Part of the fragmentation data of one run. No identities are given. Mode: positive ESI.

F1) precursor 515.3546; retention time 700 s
peaks <- data.frame(masses = c(90.9749, 107.9685, 139.0365, 176.0623, 218.9218, 226.9501, 257.2695, 283.2617, 285.3016, 290.9434, 323.1608, 411.0556, 513.4127, 515.3601),
  heights = c(26.0, 16.6, 16.8, 34.2, 13.5, 13.5, 22.1, 17.9, 13.0, 14.3, 13.2, 16.8, 17.0, 100.0))

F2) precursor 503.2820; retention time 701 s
peaks <- data.frame(masses = c(120.0044, 162.0490, 162.9946, 184.8950, 238.9458, 240.2690, 255.9102, 265.0570, 296.8420, 457.2789, 460.9661, 501.2998, 501.3152, 503.2809),
  heights = c(11.9, 18.9, 13.2, 19.4, 12.1, 12.8, 12.1, 13.8, 14.0, 14.9, 13.2, 12.8, 12.3, 100.0))

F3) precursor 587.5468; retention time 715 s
peaks <- data.frame(masses = c(132.9869, 173.0709, 176.0621, 223.9910, 226.8772, 226.9481, 233.9926, 313.0193, 446.9955, 459.3204, 474.9916, 520.1566, 585.5323, 587.5453),
  heights = c(11.2, 11.4, 16.6, 11.9, 11.4, 15.5, 12.5, 11.5, 11.2, 15.1, 12.7, 12.5, 16.4, 100.0))

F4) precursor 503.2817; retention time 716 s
peaks <- data.frame(masses = c(80.9575, 161.0177, 172.9767, 176.0598, 184.8866, 208.0095, 226.9521, 252.8780, 276.2763, 365.9762, 415.2352, 457.2687, 501.3387, 503.2825),
  heights = c(13.0, 13.2, 14.2, 12.4, 16.0, 11.8, 18.9, 15.8, 13.0, 13.4, 12.0, 27.4, 15.0, 100.0))

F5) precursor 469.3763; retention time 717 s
peaks <- data.frame(masses = c(80.9486, 134.9963, 158.9661, 162.9965, 184.8882, 239.0279, 243.1362, 282.9713, 357.0978, 369.2505, 425.2808, 463.8028, 466.5296, 469.3825),
  heights = c(62.3, 57.1, 60.2, 60.2, 86.7, 62.3, 56.1, 55.1, 60.2, 51.0, 66.3, 54.1, 67.3, 100.0))

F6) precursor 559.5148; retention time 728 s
peaks <- data.frame(masses = c(110.0811, 125.0206, 148.9361, 158.9593, 199.7813, 216.9188, 218.9246, 226.9494, 320.1682, 390.9445, 408.8281, 461.3024, 525.3799, 559.5178),
  heights = c(17.1, 15.9, 15.2, 15.9, 15.5, 17.1, 35.4, 21.6, 15.9, 18.6, 15.9, 20.1, 18.6, 100.0))

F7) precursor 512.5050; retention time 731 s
peaks <- data.frame(masses = c(80.9488, 83.0876, 88.0819, 175.0342, 176.0673, 222.8656, 256.2636, 257.2633, 280.9126, 283.2654, 284.2638, 311.2903, 454.5010, 512.5074),
  heights = c(75.8, 41.0, 40.4, 59.0, 70.2, 39.1, 100.0, 47.2, 39.1, 55.9, 75.1, 40.4, 40.4, 96.9))

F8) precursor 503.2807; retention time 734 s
peaks <- data.frame(masses = c(134.0179, 135.0033, 161.0179, 162.0540, 175.0301, 176.0640, 184.8876, 226.9702, 247.2044, 252.8750, 354.2347, 457.2752, 458.2792, 503.2793),
  heights = c(14.6, 20.6, 30.7, 12.9, 11.9, 16.9, 15.0, 13.6, 12.5, 12.9, 11.7, 22.5, 15.5, 100.0))

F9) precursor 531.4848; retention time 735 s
peaks <- data.frame(masses = c(158.9608, 161.0179, 176.0643, 184.8855, 194.0210, 204.9817, 226.9528, 290.9589, 304.9582, 338.0574, 404.2584, 406.3876, 529.8177, 531.4855),
  heights = c(29.1, 8.6, 18.3, 12.8, 10.4, 9.4, 16.5, 8.4, 10.8, 10.0, 8.6, 10.2, 9.9, 100.0))

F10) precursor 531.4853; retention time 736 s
peaks <- data.frame(masses = c(90.9746, 158.9637, 175.0304, 176.0681, 190.0515, 226.9766, 236.9920, 260.1183, 329.2454, 345.1638, 506.1175, 508.3247, 529.3611, 531.4880),
  heights = c(11.6, 19.7, 10.4, 12.0, 10.8, 12.0, 12.9, 12.5, 11.4, 10.4, 19.9, 11.4, 12.6, 100.0))

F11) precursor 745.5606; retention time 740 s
peaks <- data.frame(masses = c(200.9467, 216.9238, 217.1837, 269.1897, 301.2215, 371.1566, 559.8758, 597.0494, 608.3815, 702.2465, 702.3887, 703.9649, 743.4984, 745.5538),
  heights = c(15.7, 43.1, 14.7, 18.5, 16.2, 19.0, 17.5, 15.0, 15.5, 16.5, 16.0, 14.7, 15.0, 100.0))

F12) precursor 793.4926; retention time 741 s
peaks <- data.frame(masses = c(128.9522, 174.0537, 189.0175, 216.9160, 226.9498, 351.8815, 352.7994, 420.8879, 422.8914, 464.9224, 488.8577, 626.9174, 663.4665, 793.4971),
  heights = c(14.8, 15.9, 17.7, 19.3, 15.6, 15.6, 15.4, 25.0, 15.4, 17.4, 16.4, 14.8, 23.2, 100.0))

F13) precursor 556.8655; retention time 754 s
peaks <- data.frame(masses = c(90.9756, 133.0820, 158.9662, 175.1412, 216.9245, 218.9196, 226.9524, 239.1517, 349.0124, 479.9717, 513.4254, 540.3729, 553.8361, 555.3552),
  heights = c(46.9, 48.2, 63.6, 46.1, 61.5, 58.1, 100.0, 58.7, 52.4, 51.0, 51.0, 52.4, 51.8, 49.0))

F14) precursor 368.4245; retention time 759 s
peaks <- data.frame(masses = c(122.0954, 135.0015, 162.0519, 175.0296, 176.0659, 184.9079, 189.0751, 204.0699, 283.2902, 301.0768, 312.1210, 324.3259, 325.3245, 368.4256),
  heights = c(10.5, 9.1, 8.5, 8.1, 8.5, 10.9, 12.3, 10.9, 10.5, 9.3, 8.7, 36.4, 24.7, 100.0))

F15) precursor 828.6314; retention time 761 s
peaks <- data.frame(masses = c(101.0974, 158.9664, 162.0490, 216.9244, 226.9520, 259.9549, 274.8713, 343.2276, 391.2820, 419.9405, 497.1064, 629.9815, 785.0350, 828.6246),
  heights = c(19.8, 14.2, 17.4, 24.3, 40.9, 14.4, 17.9, 14.7, 38.2, 16.3, 19.0, 17.7, 14.7, 100.0))

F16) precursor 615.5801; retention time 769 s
peaks <- data.frame(masses = c(87.0476, 144.0737, 162.0517, 180.9606, 242.9230, 273.9527, 283.2631, 312.0316, 343.9906, 557.0144, 566.5792, 612.4034, 613.5600, 615.5788),
  heights = c(13.5, 11.4, 13.6, 11.6, 14.8, 10.7, 13.5, 12.5, 12.0, 11.6, 11.8, 10.8, 13.1, 100.0))

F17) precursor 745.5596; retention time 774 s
peaks <- data.frame(masses = c(87.0430, 113.1347, 174.9358, 176.0656, 186.1247, 200.1188, 203.1250, 282.9953, 415.0096, 418.0483, 437.8772, 577.4092, 633.4228, 745.5545),
  heights = c(15.9, 14.2, 13.3, 19.4, 13.1, 15.5, 13.8, 14.6, 13.1, 13.1, 15.9, 13.3, 19.2, 100.0))

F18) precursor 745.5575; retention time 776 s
peaks <- data.frame(masses = c(176.0681, 186.1285, 200.1227, 224.9714, 225.1473, 226.9406, 232.8937, 260.9460, 313.0129, 441.9129, 505.3157, 522.3045, 635.4680, 745.5590),
  heights = c(24.1, 15.6, 16.4, 12.9, 12.9, 13.3, 13.7, 12.7, 13.3, 12.5, 13.1, 12.7, 18.1, 100.0))

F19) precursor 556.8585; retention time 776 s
peaks <- data.frame(masses = c(157.1195, 158.9662, 196.9675, 216.9216, 226.9515, 243.9400, 253.9862, 260.9364, 284.9079, 323.1525, 538.2528, 553.3434, 553.8504, 554.3709),
  heights = c(19.9, 21.3, 19.5, 94.9, 100.0, 22.0, 24.9, 20.6, 24.5, 20.6, 22.4, 25.6, 26.3, 22.0))

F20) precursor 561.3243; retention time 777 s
peaks <- data.frame(masses = c(90.9741, 135.0013, 158.9673, 243.7261, 355.2378, 357.1400, 374.9420, 485.3561, 493.2315, 515.3192, 559.3795, 559.5149, 559.6153, 561.3205),
  heights = c(16.6, 27.4, 19.4, 15.7, 13.8, 14.5, 13.8, 15.5, 14.1, 35.8, 91.1, 100.0, 15.0, 75.2))

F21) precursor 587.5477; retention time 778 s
peaks <- data.frame(masses = c(82.9462, 176.0629, 181.9459, 184.8889, 200.9520, 204.0496, 214.9888, 216.9186, 225.8821, 226.9508, 245.0903, 256.9061, 389.2566, 587.5486),
  heights = c(7.5, 8.9, 9.7, 16.6, 7.7, 8.8, 7.5, 7.4, 8.5, 17.0, 8.6, 8.6, 7.3, 100.0))

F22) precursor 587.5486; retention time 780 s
peaks <- data.frame(masses = c(132.9902, 135.0061, 162.0478, 200.9524, 226.9549, 244.8604, 286.9388, 300.8076, 332.3082, 384.9588, 433.1402, 460.3218, 543.3993, 587.5451),
  heights = c(12.0, 12.0, 12.7, 19.9, 22.7, 12.7, 11.0, 12.5, 14.3, 12.4, 12.5, 11.2, 12.0, 100.0))

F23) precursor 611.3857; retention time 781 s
peaks <- data.frame(masses = c(158.9640, 226.9449, 242.2851, 243.9465, 270.9789, 272.9763, 336.0947, 372.8203, 396.1151, 405.9479, 420.8007, 475.0149, 566.6739, 609.5289),
  heights = c(91.7, 100.0, 49.6, 62.0, 62.0, 50.4, 51.2, 46.3, 52.9, 47.1, 47.9, 49.6, 47.1, 98.4))

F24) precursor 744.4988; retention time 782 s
peaks <- data.frame(masses = c(157.1197, 203.1194, 226.9504, 238.1596, 241.0689, 242.0793, 276.8426, 311.9275, 385.2393, 425.9362, 440.8818, 472.9035, 504.7477, 663.4543),
  heights = c(45.7, 50.0, 100.0, 43.5, 69.6, 56.5, 52.2, 50.0, 45.7, 54.3, 53.6, 54.3, 56.5, 68.1))

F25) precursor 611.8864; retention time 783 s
peaks <- data.frame(masses = c(175.0334, 190.9384, 199.1306, 200.9518, 226.9478, 229.1356, 270.9796, 336.9887, 379.9183, 386.9860, 404.9118, 538.5034, 540.4333, 611.8919),
  heights = c(35.3, 37.5, 33.2, 40.2, 74.5, 38.0, 59.8, 33.2, 37.5, 40.8, 52.2, 32.6, 35.9, 100.0))

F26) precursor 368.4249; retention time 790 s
peaks <- data.frame(masses = c(109.1032, 112.9593, 184.8907, 220.1673, 230.9927, 266.1389, 283.2631, 292.0628, 324.3217, 325.3229, 358.1740, 366.2513, 366.3388, 368.4217),
  heights = c(11.4, 10.9, 17.5, 6.8, 3.9, 9.8, 11.1, 7.1, 18.8, 15.3, 4.3, 5.0, 9.6, 100.0))

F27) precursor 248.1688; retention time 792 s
peaks <- data.frame(masses = c(66.9746, 108.0617, 123.0634, 124.0867, 125.0931, 148.0641, 148.0859, 150.0907, 151.0934, 161.0786, 165.1115, 166.1180, 190.0845, 190.1146),
  heights = c(8.5, 13.3, 7.3, 100.0, 19.4, 8.5, 10.1, 8.8, 9.8, 8.3, 12.1, 6.6, 7.8, 7.1))

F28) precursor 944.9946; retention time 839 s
peaks <- data.frame(masses = c(198.0682, 454.4113, 575.5328, 595.9215, 618.5473, 622.6725, 648.7670, 712.8891, 715.7847, 735.1024, 744.8088, 799.3464, 889.8846, 944.9863),
  heights = c(41.2, 29.1, 25.7, 28.0, 37.7, 38.3, 36.0, 33.2, 26.9, 34.3, 36.6, 28.6, 28.6, 100.0))

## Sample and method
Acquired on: maXis
Run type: blank
Project: CF Strains Todd Hewitt Agar
